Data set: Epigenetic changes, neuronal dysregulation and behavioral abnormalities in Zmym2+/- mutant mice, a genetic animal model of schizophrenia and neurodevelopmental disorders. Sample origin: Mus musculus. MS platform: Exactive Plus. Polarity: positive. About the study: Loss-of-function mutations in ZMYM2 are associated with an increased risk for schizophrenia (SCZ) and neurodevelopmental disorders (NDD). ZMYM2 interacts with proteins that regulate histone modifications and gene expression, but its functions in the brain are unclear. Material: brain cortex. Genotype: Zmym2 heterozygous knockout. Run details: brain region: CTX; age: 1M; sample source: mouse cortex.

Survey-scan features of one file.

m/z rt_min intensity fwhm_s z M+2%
570.437 5.39 1.2e5 2 - -
354.252 5.39 1.1e5 3 - -
486.379 5.39 1.0e5 3 - -
590.428 5.39 9.3e4 16 - -
369.300 5.39 9.3e4 5 - -
431.280 5.39 8.3e4 15 - -
264.217 5.39 8.0e4 1 - -
458.348 5.39 2.0e5 29 - -
365.305 5.39 1.5e5 4 - -
311.295 5.39 1.1e5 3 - -
430.390 5.39 8.1e4 4 - -
383.316 5.39 3.7e5 5 - -
499.419 5.39 9.9e4 7 - -
395.316 5.39 9.0e4 3 - -
608.200 5.39 8.6e4 2 - -
584.473 5.40 2.2e5 3 1 -
358.303 5.40 1.4e5 4 - -
481.315 5.40 8.7e4 3 - -
496.421 5.40 2.8e5 3 1 -
540.447 5.40 2.7e5 3 - -
429.377 5.40 1.2e5 4 - -
373.211 5.41 3.0e5 3 1 -
452.395 5.41 3.0e5 4 1 -
339.289 5.41 2.3e5 4 1 -
414.359 5.41 2.3e5 5 - -
253.216 5.41 7.7e4 2 - -
419.315 5.41 4.4e5 4 1 -
303.290 5.41 3.7e5 3 1 -
408.369 5.41 3.4e5 3 1 -
360.290 5.41 2.9e5 4 1 -
361.310 5.41 1.5e5 3 - -
458.190 5.41 1.4e5 3 - -
367.204 5.41 1.2e5 3 - -
245.132 5.41 8.7e4 34 - -
703.489 5.41 8.6e4 2 - -
329.248 5.42 3.6e5 3 1 -
379.321 5.42 3.5e5 4 1 -
353.284 5.42 3.1e5 3 - -
347.315 5.42 2.3e5 3 - -
568.355 5.42 1.8e5 7 - -
320.316 5.42 1.5e5 3 - -
391.342 5.42 1.0e5 3 - -
353.341 5.42 1.6e5 4 - -
367.195 5.42 1.4e5 4 - -
330.300 5.42 8.8e4 32 - -
467.280 5.42 7.8e4 3 - -
364.342 5.43 3.8e5 3 - -
464.314 5.43 3.7e5 4 1 -
569.461 5.43 7.6e4 2 - -
433.295 5.43 1.7e5 9 1 -
508.377 5.43 1.2e5 3 1 -
427.390 5.44 5.1e5 3 - -
343.285 5.44 1.6e5 6 1 -
679.488 5.44 8.9e4 2 - -
305.248 5.44 3.7e5 3 1 -
343.195 5.44 3.0e5 3 1 -
314.306 5.44 2.2e5 4 1 -
417.199 5.44 1.0e5 3 - -
349.212 5.45 3.7e5 3 1 -
411.183 5.45 9.6e4 4 - -
428.393 5.45 1.5e5 3 - -
434.190 5.45 1.3e5 4 - -
336.290 5.45 9.7e4 4 - -
502.177 5.45 7.8e4 3 - -
428.172 5.46 1.1e5 3 - -
449.373 5.46 1.1e5 3 - -
455.277 5.48 8.1e4 16 - -
715.513 5.49 4.4e5 5 1 12
421.306 5.49 3.3e5 6 - -
337.272 5.49 1.5e5 8 - -
402.213 5.49 9.5e4 5 - -
497.345 5.49 8.5e4 6 - -
247.133 5.50 2.8e5 6 1 -
747.481 5.50 9.8e4 4 1 -
405.337 5.50 9.6e4 4 - -
352.321 5.50 1.1e5 4 - -
599.321 5.50 9.1e4 6 - -
401.209 5.51 3.6e5 5 - -
297.279 5.51 2.2e5 4 1 -
429.298 5.51 9.1e4 3 - -
265.144 5.51 1.2e5 8 - -
422.310 5.51 1.1e5 6 - -
614.341 5.51 8.7e4 3 - -
361.272 5.52 8.5e4 4 - -
598.318 5.52 2.2e5 6 - -
504.307 5.53 5.7e5 3 1 -
283.263 5.53 2.9e5 4 1 -
526.289 5.53 2.8e5 3 1 -
385.332 5.53 2.1e5 4 - -
631.331 5.53 1.8e5 3 - -
270.978 5.53 9.0e4 25 - -
335.294 5.53 8.1e4 8 - -
234.951 5.53 7.8e4 30 - -
300.290 5.54 3.0e5 4 1 -
375.331 5.54 1.2e5 5 - -
611.267 5.54 1.1e5 3 1 -
371.316 5.54 2.4e5 5 1 -
508.341 5.54 1.0e5 3 - -
374.327 5.55 5.1e5 5 - -
339.290 5.55 2.8e5 6 1 -
